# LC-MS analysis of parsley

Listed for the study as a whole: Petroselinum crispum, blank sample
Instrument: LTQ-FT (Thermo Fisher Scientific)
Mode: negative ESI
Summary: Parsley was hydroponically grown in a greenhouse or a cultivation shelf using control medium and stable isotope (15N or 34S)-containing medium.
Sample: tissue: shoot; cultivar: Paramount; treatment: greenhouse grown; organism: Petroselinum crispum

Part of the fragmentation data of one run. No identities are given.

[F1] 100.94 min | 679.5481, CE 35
peaks = {
    507.7095: 47,
    590.9375: 41,
    603.4658: 41,
    605.5090: 66,
    607.5012: 52,
    615.5292: 71,
    616.8231: 185,
    617.7708: 176,
    618.6360: 53,
    619.7686: 198,
    621.3557: 180,
    632.9529: 58,
    633.6915: 113,
    635.1854: 999,
    635.8572: 72,
    645.3530: 45,
    660.7410: 355,
    661.6039: 879
}

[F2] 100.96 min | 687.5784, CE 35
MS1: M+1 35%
peaks = {
    406.2026: 40,
    449.9465: 85,
    502.8525: 42,
    625.4911: 43,
    627.3613: 37,
    628.4586: 80,
    641.7957: 120,
    642.6370: 999,
    643.7163: 112,
    644.5571: 58,
    645.4298: 32,
    648.7731: 36,
    668.1981: 46,
    669.5195: 61,
    670.4615: 172,
    671.7109: 129,
    672.8316: 99
}

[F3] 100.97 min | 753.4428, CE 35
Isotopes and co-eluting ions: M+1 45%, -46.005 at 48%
peaks = {
    277.2527: 76,
    429.2398: 69,
    447.1924: 59,
    449.5342: 51,
    537.5146: 45,
    606.5391: 54,
    661.5762: 52,
    693.2601: 95,
    699.7526: 81,
    706.6818: 185,
    707.3179: 999,
    709.3951: 90,
    715.5208: 48,
    716.5786: 146,
    719.5627: 49,
    721.6369: 74,
    734.5762: 231,
    735.5828: 230
}

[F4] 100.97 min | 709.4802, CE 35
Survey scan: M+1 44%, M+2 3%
peaks = {
    279.2396: 999,
    280.3463: 168,
    447.2745: 146,
    448.3762: 32,
    691.5331: 67,
    692.5524: 33
}

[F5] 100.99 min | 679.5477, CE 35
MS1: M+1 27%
peaks = {
    563.6390: 111,
    565.5711: 79,
    591.8428: 63,
    592.8191: 58,
    599.5521: 44,
    605.2396: 74,
    605.8453: 45,
    616.3904: 171,
    617.6364: 272,
    619.4722: 191,
    621.7117: 46,
    633.8622: 131,
    635.2538: 999,
    643.6949: 99,
    649.5815: 66,
    660.6761: 367,
    661.6303: 714,
    662.7839: 42
}

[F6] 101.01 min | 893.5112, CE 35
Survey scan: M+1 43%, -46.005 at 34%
peaks = {
    623.3344: 157,
    637.7355: 211,
    651.1983: 167,
    707.1071: 182,
    742.0499: 147,
    748.9440: 290,
    763.7409: 306,
    801.6244: 218,
    830.8373: 190,
    833.9408: 284,
    848.4931: 365,
    851.0909: 251,
    853.4775: 158,
    859.9030: 160,
    874.0025: 147,
    875.1907: 771,
    875.8605: 698,
    876.5613: 999
}

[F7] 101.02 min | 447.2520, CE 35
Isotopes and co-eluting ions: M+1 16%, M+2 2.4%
peaks = {
    279.2529: 288,
    280.3263: 999,
    412.3295: 60,
    431.3563: 37
}

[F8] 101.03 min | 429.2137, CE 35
peaks = {
    143.9489: 101,
    158.9391: 193,
    159.9431: 37,
    160.9724: 117,
    161.8602: 42,
    175.9692: 77,
    176.9418: 60,
    366.7282: 42,
    369.2974: 67,
    382.1943: 59,
    392.6796: 59,
    393.3575: 224,
    394.3888: 41,
    396.3002: 119,
    409.3034: 61,
    410.5006: 355,
    411.3198: 999,
    414.2681: 336
}

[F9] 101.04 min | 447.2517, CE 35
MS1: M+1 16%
peaks = {
    279.2685: 999
}

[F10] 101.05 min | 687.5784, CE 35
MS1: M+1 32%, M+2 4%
peaks = {
    527.4078: 51,
    559.3580: 59,
    601.4176: 99,
    605.1794: 332,
    607.6988: 58,
    615.1376: 46,
    624.8329: 48,
    627.5298: 125,
    629.1531: 76,
    630.9944: 112,
    642.8640: 64,
    643.7130: 999,
    644.8055: 108,
    645.6261: 507,
    647.4578: 106,
    653.3353: 92,
    671.2654: 188,
    671.8915: 176
}

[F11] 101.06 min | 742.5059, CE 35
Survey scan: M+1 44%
peaks = {
    412.2100: 999,
    723.7466: 32,
    724.5623: 118
}

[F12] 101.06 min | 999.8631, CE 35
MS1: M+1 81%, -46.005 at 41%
peaks = {
    455.6943: 306,
    465.2883: 573,
    603.6044: 244,
    607.6155: 280,
    657.2067: 235,
    710.2425: 343,
    743.5650: 246,
    829.2003: 361,
    830.7321: 235,
    861.8281: 306,
    871.7889: 565,
    888.0947: 378,
    893.4352: 224,
    935.5240: 247,
    955.8400: 318,
    957.8494: 445,
    982.8896: 547,
    983.6917: 999
}

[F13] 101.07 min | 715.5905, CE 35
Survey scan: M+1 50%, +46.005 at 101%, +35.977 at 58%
peaks = {
    461.4274: 429,
    669.2578: 37,
    697.3561: 39,
    699.0086: 56,
    699.7462: 999
}

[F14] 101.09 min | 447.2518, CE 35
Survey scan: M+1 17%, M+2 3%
peaks = {
    279.2441: 999
}

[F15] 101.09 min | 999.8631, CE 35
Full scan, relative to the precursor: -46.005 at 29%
peaks = {
    429.2365: 212,
    502.3991: 161,
    567.5643: 140,
    728.4836: 66,
    788.1403: 65,
    809.4318: 67,
    889.1929: 145,
    926.6550: 222,
    942.5321: 147,
    956.0496: 88,
    957.0156: 290,
    969.8602: 132,
    981.1448: 267,
    982.7583: 999,
    983.3826: 300,
    984.7505: 125,
    997.9875: 110,
    999.8558: 103
}

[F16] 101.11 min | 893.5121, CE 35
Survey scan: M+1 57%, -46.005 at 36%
peaks = {
    535.5534: 312,
    549.8300: 257,
    630.7395: 334,
    639.4822: 318,
    691.4484: 603,
    717.5268: 296,
    747.6574: 412,
    749.2305: 432,
    788.9169: 445,
    828.8682: 280,
    831.8185: 442,
    833.0791: 553,
    847.4406: 632,
    849.9363: 666,
    873.4186: 322,
    874.6113: 399,
    875.5590: 564,
    877.5346: 999
}

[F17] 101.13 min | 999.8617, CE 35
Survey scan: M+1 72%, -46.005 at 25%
peaks = {
    458.1276: 68,
    649.2751: 72,
    657.5746: 96,
    670.2191: 103,
    762.3029: 157,
    764.9575: 62,
    768.3580: 92,
    789.6831: 55,
    837.1583: 58,
    894.0576: 76,
    923.0586: 132,
    926.3691: 109,
    927.1646: 63,
    938.9214: 80,
    955.6050: 70,
    956.6180: 329,
    982.4390: 999,
    983.4080: 345
}

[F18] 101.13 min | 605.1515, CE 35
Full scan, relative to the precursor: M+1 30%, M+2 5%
peaks = {
    269.1423: 999,
    311.1533: 44,
    443.1286: 53,
    455.2412: 36,
    473.2086: 364,
    545.1545: 418,
    561.5779: 90,
    563.1478: 710,
    587.0273: 78,
    587.7366: 57
}

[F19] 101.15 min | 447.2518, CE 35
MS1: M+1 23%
peaks = {
    279.2702: 300,
    280.3105: 999,
    412.4624: 36,
    431.4004: 39
}

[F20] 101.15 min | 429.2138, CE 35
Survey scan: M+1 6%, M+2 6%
peaks = {
    158.9199: 134,
    159.9362: 48,
    160.9854: 75,
    161.8005: 116,
    175.9054: 99,
    176.9920: 105,
    342.9931: 34,
    367.1860: 72,
    382.4660: 37,
    384.7464: 64,
    392.3978: 47,
    393.2669: 175,
    394.3990: 39,
    396.3566: 66,
    410.4041: 319,
    411.3540: 999,
    413.8244: 34,
    414.4276: 238
}

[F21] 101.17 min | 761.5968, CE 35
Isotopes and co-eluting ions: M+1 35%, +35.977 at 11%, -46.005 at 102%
peaks = {
    469.3228: 70,
    507.2137: 335,
    508.4072: 78,
    699.2675: 104,
    699.9118: 194,
    701.6161: 120,
    703.5610: 105,
    715.7448: 90,
    716.6830: 118,
    717.5017: 253,
    718.5054: 59,
    725.5613: 179,
    740.9313: 244,
    742.0464: 60,
    743.5352: 999,
    744.4205: 114,
    745.5184: 254,
    746.5458: 150
}

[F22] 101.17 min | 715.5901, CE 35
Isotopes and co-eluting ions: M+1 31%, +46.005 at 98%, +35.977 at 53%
peaks = {
    461.3735: 438,
    699.5872: 999
}

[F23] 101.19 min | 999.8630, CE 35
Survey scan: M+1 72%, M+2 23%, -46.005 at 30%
peaks = {
    563.3917: 121,
    661.4645: 258,
    745.7529: 192,
    755.2787: 113,
    795.3633: 99,
    859.7104: 389,
    888.6785: 242,
    942.5946: 232,
    947.8396: 105,
    958.6353: 188,
    968.3770: 131,
    969.2736: 208,
    970.6521: 191,
    972.3000: 213,
    983.5950: 999,
    984.5416: 99,
    995.2732: 124,
    996.6748: 100
}

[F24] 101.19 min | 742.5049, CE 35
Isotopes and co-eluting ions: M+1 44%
peaks = {
    412.2306: 999,
    698.5063: 38,
    723.5840: 44,
    724.5604: 120
}

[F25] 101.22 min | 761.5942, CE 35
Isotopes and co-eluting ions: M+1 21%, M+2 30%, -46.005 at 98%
peaks = {
    343.1278: 79,
    507.2268: 155,
    508.3874: 97,
    674.9154: 71,
    683.8688: 73,
    699.3276: 73,
    699.9604: 254,
    701.8248: 148,
    703.5789: 96,
    714.9642: 95,
    715.7116: 187,
    717.4764: 572,
    725.6894: 264,
    740.9568: 263,
    743.5913: 999,
    744.5140: 305,
    745.5118: 167,
    746.5389: 295
}

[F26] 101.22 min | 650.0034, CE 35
peaks = {
    395.2886: 72,
    519.7227: 56,
    559.7045: 65,
    561.4303: 61,
    587.6447: 350,
    588.8138: 147,
    589.6114: 103,
    591.5724: 282,
    593.4022: 114,
    595.5652: 122,
    603.5786: 210,
    605.0473: 355,
    605.7015: 267,
    606.4149: 130,
    613.4711: 137,
    631.6599: 999,
    632.5911: 200,
    633.4769: 70
}

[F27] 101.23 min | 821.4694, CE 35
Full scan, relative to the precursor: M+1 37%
peaks = {
    277.2605: 336,
    490.2567: 262,
    661.6492: 171,
    692.8908: 168,
    699.6236: 132,
    717.0661: 218,
    731.6735: 173,
    747.1735: 365,
    759.1050: 218,
    760.7050: 174,
    761.6180: 324,
    763.7999: 151,
    775.2580: 483,
    776.5922: 305,
    777.4869: 211,
    802.7413: 847,
    803.6837: 999,
    821.4719: 160
}

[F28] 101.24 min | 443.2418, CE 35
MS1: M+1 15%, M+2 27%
peaks = {
    241.2793: 141,
    293.0571: 209,
    339.3614: 94,
    343.3329: 112,
    355.2077: 156,
    367.3572: 127,
    369.4348: 219,
    381.3682: 391,
    382.3343: 164,
    383.3644: 395,
    385.4188: 94,
    387.4789: 810,
    389.3864: 230,
    396.4084: 87,
    399.3441: 557,
    406.8589: 109,
    413.3931: 133,
    425.3945: 999
}

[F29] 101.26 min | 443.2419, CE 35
peaks = {
    219.1675: 96,
    241.2236: 60,
    243.0956: 123,
    255.1940: 102,
    283.2996: 60,
    293.0433: 264,
    339.1941: 71,
    355.1933: 85,
    369.4432: 114,
    383.4024: 220,
    385.3162: 61,
    387.3834: 575,
    389.4331: 89,
    397.2445: 119,
    399.2069: 363,
    407.1364: 164,
    415.1689: 97,
    425.4038: 999
}

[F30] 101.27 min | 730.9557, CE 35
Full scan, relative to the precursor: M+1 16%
peaks = {
    279.2365: 127,
    281.0875: 170,
    330.8723: 344,
    381.1793: 207,
    480.9484: 184,
    531.1959: 406,
    581.1269: 133,
    582.8295: 161,
    596.4309: 119,
    642.7203: 156,
    643.4420: 277,
    669.7923: 202,
    684.4003: 170,
    687.6523: 403,
    710.9839: 219,
    712.5295: 735,
    713.6281: 999,
    714.5246: 225
}

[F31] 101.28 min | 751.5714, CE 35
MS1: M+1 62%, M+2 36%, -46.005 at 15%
peaks = {
    498.3051: 172,
    631.5047: 140,
    647.5673: 179,
    677.4540: 278,
    687.8222: 108,
    689.2010: 114,
    690.8834: 163,
    691.7126: 372,
    692.8109: 296,
    704.5560: 119,
    705.5463: 320,
    707.0868: 138,
    707.8262: 150,
    715.2894: 547,
    717.4651: 139,
    731.0022: 448,
    732.7877: 802,
    733.6195: 999
}

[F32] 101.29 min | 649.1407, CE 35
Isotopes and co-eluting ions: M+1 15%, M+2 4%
peaks = {
    429.2605: 43,
    529.3275: 37,
    563.9295: 43,
    569.7849: 39,
    577.6753: 41,
    586.4544: 71,
    587.6115: 294,
    588.3884: 71,
    589.5049: 60,
    591.6774: 45,
    594.4443: 275,
    603.6647: 250,
    605.3839: 754,
    606.9505: 56,
    613.2423: 69,
    630.5586: 265,
    631.5840: 999,
    633.4625: 80
}

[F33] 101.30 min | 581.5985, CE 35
peaks = {
    381.1725: 58,
    475.5488: 51,
    477.5153: 69,
    491.3311: 76,
    493.3684: 94,
    495.5151: 78,
    507.5040: 66,
    519.4323: 189,
    521.5451: 190,
    523.5387: 99,
    535.5040: 105,
    536.8206: 63,
    537.4676: 216,
    545.4269: 85,
    547.4782: 93,
    551.5533: 71,
    563.4935: 999,
    564.4385: 120
}

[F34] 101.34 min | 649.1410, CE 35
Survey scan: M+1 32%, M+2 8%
peaks = {
    395.3124: 53,
    519.3867: 56,
    533.3170: 48,
    551.0615: 82,
    559.4926: 56,
    587.6026: 404,
    588.5751: 84,
    589.6431: 73,
    594.4866: 106,
    603.7233: 233,
    604.6424: 208,
    605.4756: 658,
    612.6179: 64,
    613.5739: 71,
    619.7305: 61,
    630.4525: 221,
    631.5649: 999,
    633.4654: 82
}

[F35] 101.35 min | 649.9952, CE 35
peaks = {
    407.4182: 42,
    561.5952: 179,
    585.7300: 43,
    587.5148: 310,
    588.6430: 157,
    589.5363: 157,
    591.0192: 50,
    591.6606: 271,
    593.4493: 72,
    595.3700: 251,
    603.6117: 218,
    605.4262: 746,
    606.5380: 196,
    613.2872: 90,
    631.5316: 999,
    632.5715: 304,
    633.4448: 56,
    634.4821: 66
}

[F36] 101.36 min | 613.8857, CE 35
peaks = {
    341.2172: 98,
    353.2837: 108,
    423.2838: 107,
    479.2922: 85,
    485.4892: 101,
    521.5242: 133,
    533.4727: 111,
    537.5142: 104,
    551.3704: 159,
    553.1193: 296,
    555.6796: 151,
    567.8745: 147,
    569.5192: 132,
    577.4164: 237,
    579.7173: 83,
    595.3831: 999,
    596.4182: 137,
    597.4472: 167
}

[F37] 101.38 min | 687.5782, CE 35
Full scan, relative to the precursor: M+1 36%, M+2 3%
peaks = {
    641.6057: 999,
    669.5818: 49
}

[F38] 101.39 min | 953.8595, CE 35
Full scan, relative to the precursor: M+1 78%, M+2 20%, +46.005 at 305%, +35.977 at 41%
peaks = {
    699.6595: 838,
    937.8201: 999
}

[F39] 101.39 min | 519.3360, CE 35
peaks = {
    265.0492: 137,
    475.3137: 390,
    476.3833: 118,
    477.3854: 44,
    501.3809: 999,
    502.4020: 376,
    503.3604: 438,
    504.3841: 163
}

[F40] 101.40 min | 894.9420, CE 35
peaks = {
    337.2803: 34,
    567.6138: 32,
    731.5616: 35,
    749.4633: 147,
    797.6503: 36,
    806.4217: 35,
    830.9217: 999,
    834.7523: 79,
    836.4875: 51,
    848.6882: 46,
    850.7635: 65,
    875.0008: 79,
    876.5937: 112
}

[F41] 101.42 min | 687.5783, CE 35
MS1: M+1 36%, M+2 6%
peaks = {
    641.6049: 999,
    643.0456: 34,
    669.3156: 60,
    671.6915: 32
}

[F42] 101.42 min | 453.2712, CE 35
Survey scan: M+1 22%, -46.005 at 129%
peaks = {
    391.3905: 184,
    407.2580: 999,
    435.2624: 375
}

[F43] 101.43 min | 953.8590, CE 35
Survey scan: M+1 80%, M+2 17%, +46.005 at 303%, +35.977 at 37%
peaks = {
    699.6080: 743,
    937.8464: 999
}

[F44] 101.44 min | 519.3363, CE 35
peaks = {
    265.1082: 143,
    475.3685: 334,
    476.3900: 134,
    477.3627: 31,
    501.3735: 999,
    502.3327: 331,
    503.3904: 391,
    504.4780: 173
}

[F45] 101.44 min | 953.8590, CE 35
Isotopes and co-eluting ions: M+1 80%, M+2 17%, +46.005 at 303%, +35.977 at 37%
peaks = {
    699.6594: 269,
    700.6776: 618,
    938.1165: 160,
    938.8206: 999
}

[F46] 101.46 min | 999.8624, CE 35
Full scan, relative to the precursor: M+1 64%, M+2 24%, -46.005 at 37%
peaks = {
    669.3688: 112,
    714.3804: 96,
    728.0970: 58,
    746.2446: 77,
    766.8763: 41,
    795.1489: 187,
    861.2477: 67,
    919.8154: 65,
    937.8873: 67,
    939.0697: 82,
    956.0400: 189,
    964.0004: 45,
    970.1917: 80,
    981.6973: 999,
    982.6689: 534,
    993.7725: 52,
    995.1263: 74,
    998.2280: 61
}

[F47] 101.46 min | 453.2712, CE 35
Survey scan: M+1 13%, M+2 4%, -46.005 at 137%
peaks = {
    395.3715: 165,
    407.3065: 999,
    408.4628: 30,
    409.3607: 80,
    434.6970: 39,
    435.3901: 283
}

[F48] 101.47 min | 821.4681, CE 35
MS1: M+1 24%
peaks = {
    277.1946: 57,
    513.4568: 43,
    677.3857: 53,
    717.0759: 40,
    718.8239: 44,
    733.6561: 69,
    758.8065: 76,
    759.7180: 56,
    760.9012: 46,
    761.6700: 105,
    762.5078: 47,
    763.3522: 53,
    775.2965: 999,
    776.6020: 50,
    777.4510: 99,
    784.3326: 56,
    802.6258: 248,
    803.6393: 291
}

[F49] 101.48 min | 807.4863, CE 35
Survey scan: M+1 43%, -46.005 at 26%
peaks = {
    451.2279: 115,
    577.7297: 122,
    623.2150: 113,
    635.4222: 123,
    664.9121: 129,
    718.1523: 150,
    732.8188: 115,
    746.7395: 564,
    747.7019: 363,
    761.2988: 895,
    762.7116: 283,
    763.7415: 262,
    771.1822: 111,
    773.4120: 162,
    779.5235: 123,
    787.0474: 207,
    788.8112: 769,
    789.8086: 999
}

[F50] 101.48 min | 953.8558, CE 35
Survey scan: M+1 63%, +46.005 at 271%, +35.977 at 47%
peaks = {
    700.0483: 273,
    700.7118: 488,
    938.9478: 999
}

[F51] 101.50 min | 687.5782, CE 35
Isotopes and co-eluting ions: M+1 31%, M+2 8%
peaks = {
    452.4987: 32,
    614.4697: 36,
    627.5814: 48,
    628.8929: 130,
    629.9102: 47,
    634.3997: 35,
    641.6165: 118,
    642.7038: 999,
    643.7993: 54,
    644.8475: 63,
    646.7801: 39,
    660.4916: 34,
    668.1017: 51,
    670.3588: 172,
    671.6456: 193,
    672.7549: 86
}

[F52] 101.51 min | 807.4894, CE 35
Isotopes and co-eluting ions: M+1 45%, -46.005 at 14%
peaks = {
    507.5886: 76,
    607.6429: 143,
    618.1088: 78,
    690.6387: 96,
    691.5794: 88,
    703.5678: 130,
    719.9083: 175,
    733.7122: 81,
    744.8586: 127,
    745.8289: 75,
    746.4871: 85,
    747.4077: 370,
    760.3499: 348,
    761.3168: 484,
    763.7697: 127,
    771.3314: 103,
    788.6982: 529,
    789.7497: 999
}

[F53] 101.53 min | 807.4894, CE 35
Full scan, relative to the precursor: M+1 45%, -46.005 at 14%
peaks = {
    633.8860: 92,
    669.5090: 126,
    677.6927: 98,
    678.6472: 82,
    691.6591: 113,
    718.1752: 99,
    719.6823: 114,
    728.4492: 108,
    729.4247: 80,
    731.6616: 132,
    747.7681: 187,
    749.7008: 146,
    763.6849: 136,
    771.4290: 123,
    773.8706: 102,
    774.9309: 115,
    789.6784: 999,
    790.7544: 558
}

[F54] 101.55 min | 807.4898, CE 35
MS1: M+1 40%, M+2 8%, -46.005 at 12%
peaks = {
    451.6779: 130,
    564.7394: 122,
    623.7325: 141,
    659.6399: 169,
    717.7424: 163,
    720.3242: 159,
    731.7008: 222,
    733.6429: 145,
    742.1323: 111,
    745.7897: 225,
    747.6611: 750,
    748.6461: 284,
    761.8566: 246,
    762.6672: 175,
    764.5353: 184,
    773.8475: 133,
    789.6512: 999,
    790.6705: 622
}

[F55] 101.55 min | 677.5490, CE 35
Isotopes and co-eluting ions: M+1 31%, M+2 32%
peaks = {
    563.6076: 60,
    575.5960: 53,
    577.5146: 50,
    591.6855: 91,
    592.9556: 97,
    595.4047: 90,
    599.6876: 95,
    616.6601: 258,
    617.7228: 326,
    619.6149: 277,
    621.4256: 154,
    633.4745: 180,
    635.1674: 928,
    643.0436: 65,
    643.6959: 122,
    649.8099: 57,
    660.6855: 437,
    661.5743: 999
}

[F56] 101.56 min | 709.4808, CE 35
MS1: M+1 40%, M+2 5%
peaks = {
    279.2730: 999,
    280.2505: 222,
    447.2787: 98,
    448.2347: 47,
    649.6354: 36,
    650.6810: 40,
    691.6455: 156,
    692.6406: 62
}

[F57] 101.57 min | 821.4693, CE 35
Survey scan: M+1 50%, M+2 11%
peaks = {
    446.2203: 43,
    521.8279: 41,
    538.0461: 40,
    647.4812: 44,
    705.7853: 40,
    718.9330: 60,
    719.8956: 42,
    745.7007: 51,
    747.8877: 48,
    761.8391: 63,
    762.5968: 81,
    763.7159: 100,
    776.1873: 999,
    777.5486: 115,
    778.6814: 62,
    786.6096: 136,
    803.8015: 429,
    804.7050: 204
}

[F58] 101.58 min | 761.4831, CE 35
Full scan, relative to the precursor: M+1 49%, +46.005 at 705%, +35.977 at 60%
peaks = {
    293.1688: 136,
    507.2719: 235,
    508.3137: 243,
    675.2109: 94,
    681.8457: 103,
    699.7585: 274,
    701.9319: 133,
    703.3742: 104,
    715.5790: 180,
    716.3856: 170,
    717.1935: 200,
    717.8747: 434,
    725.7888: 252,
    740.9605: 224,
    743.0147: 530,
    743.7421: 999,
    745.5283: 318,
    746.7043: 208
}

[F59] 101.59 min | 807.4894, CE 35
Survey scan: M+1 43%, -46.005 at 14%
peaks = {
    537.3526: 104,
    538.2817: 165,
    551.2775: 116,
    677.5949: 153,
    689.7402: 140,
    724.9262: 370,
    733.2420: 117,
    745.1507: 368,
    747.5972: 115,
    749.0239: 407,
    749.7452: 259,
    751.8035: 125,
    763.0831: 319,
    765.6764: 425,
    773.0640: 105,
    773.7114: 188,
    790.6904: 999,
    791.7757: 720
}

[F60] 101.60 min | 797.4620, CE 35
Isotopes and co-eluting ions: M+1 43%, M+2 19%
peaks = {
    249.2759: 495,
    275.2453: 381,
    293.2716: 305,
    465.3224: 207,
    484.9397: 474,
    510.7576: 234,
    607.8506: 269,
    621.6341: 263,
    712.8948: 318,
    737.6724: 271,
    750.5300: 257,
    751.5630: 848,
    753.2698: 193,
    761.1201: 356,
    769.9028: 234,
    778.6318: 646,
    779.5994: 999,
    789.3837: 216
}
